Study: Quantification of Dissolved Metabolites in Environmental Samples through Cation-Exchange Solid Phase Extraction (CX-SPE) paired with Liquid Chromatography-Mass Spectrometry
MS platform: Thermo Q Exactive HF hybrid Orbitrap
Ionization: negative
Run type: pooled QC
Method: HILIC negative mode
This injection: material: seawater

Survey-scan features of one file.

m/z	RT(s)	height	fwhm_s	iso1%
210.060	987	1.2e5	25	-
196.903	987	4.7e4	23	-
215.069	988	3.5e4	49	-
139.062	988	3.4e4	12	-
119.035	989	3.5e4	9	-
139.937	990	7.9e4	61	-
61.027	990	4.8e4	15	-
156.041	990	3.5e4	25	-
69.008	991	1.1e5	17	-
84.019	991	1.0e5	15	-
98.035	991	7.4e4	17	-
153.030	991	5.4e4	10	-
188.094	991	5.3e4	19	-
97.003	991	4.9e4	15	-
84.044	991	4.4e4	6	-
207.089	991	4.2e4	81	-
192.078	991	3.4e4	6	-
240.089	991	3.4e4	35	-
189.041	992	3.6e4	128	-
148.062	993	5.4e4	10	-
112.051	993	4.2e4	15	-
123.030	993	4.2e4	23	-
218.068	993	4.0e4	31	-
201.089	993	3.9e4	26	-
141.000	994	9.4e4	100	-
111.008	994	7.0e4	150	-
136.948	994	5.8e4	38	-
242.177	994	4.5e4	20	-
132.867	994	3.6e4	15	-
61.017	995	1.3e5	8	-
111.937	995	4.9e4	64	-
61.001	996	2.1e5	7	-
212.018	996	4.7e4	57	-
377.984	996	4.2e4	10	-
158.055	997	4.3e4	28	-
210.972	997	3.4e4	10	-
61.036	998	4.9e4	54	-
123.067	998	3.6e4	31	-
109.941	1000	1.1e5	74	-
61.027	1000	4.6e4	11	-
212.132	1002	5.3e4	32	-
220.084	1002	3.6e4	59	-
426.861	1003	3.4e4	13	-
136.942	1004	2.3e5	116	-
184.938	1004	4.2e4	29	-
129.018	1004	4.4e4	15	-
93.045	1004	3.7e4	71	-
159.030	1005	6.3e4	23	-
182.047	1005	4.8e4	14	-
215.094	1005	4.6e4	11	-
255.101	1005	4.5e4	34	-
257.116	1005	3.8e4	19	-
227.216	1005	3.8e4	16	-
131.061	1005	3.5e4	15	-
61.027	1006	4.4e4	10	-
118.008	1006	3.6e4	85	-
127.039	1008	3.7e4	52	-
110.939	1009	1.2e5	70	-
138.940	1009	5.6e4	30	-
194.940	1009	4.8e4	40	-
190.955	1010	3.3e4	16	-
125.899	1011	6.9e4	24	-
131.993	1011	5.7e4	17	-
198.954	1012	1.1e5	165	-
199.074	1013	5.0e4	35	-
230.069	1013	3.7e4	10	-
192.078	1013	3.5e4	12	-
219.089	1013	3.4e4	98	-
117.928	1015	1.5e5	88	-
61.027	1015	4.1e4	10	-
227.219	1017	4.0e4	34	-
212.017	1018	3.9e4	7	-
123.901	1019	1.1e5	10	-
183.988	1022	5.1e4	11	-
260.929	1022	3.5e4	52	-
61.002	1023	1.5e5	7	-
240.881	1024	3.4e4	35	-
61.017	1025	1.3e5	11	-
61.010	1025	3.3e4	15	-
116.934	1026	4.1e4	19	-
118.926	1027	5.2e4	31	-
61.027	1029	4.8e4	22	-
93.020	1029	4.1e4	15	-
214.082	1030	1.4e5	6	-
139.006	1030	9.2e4	53	-
125.899	1030	5.9e4	21	-
143.915	1030	5.6e4	28	-
119.035	1031	3.3e4	15	-
114.019	1032	1.1e5	80	-
114.933	1032	6.8e4	84	-
182.057	1032	4.8e4	13	-
190.062	1032	4.1e4	16	-
82.960	1032	3.9e4	18	-
61.003	1033	5.4e4	5	-
178.073	1033	4.0e4	12	-
152.035	1033	4.0e4	47	-
197.083	1033	3.6e4	15	-
164.057	1033	3.4e4	32	-
246.100	1033	3.3e4	7	-
158.016	1034	3.3e4	23	-
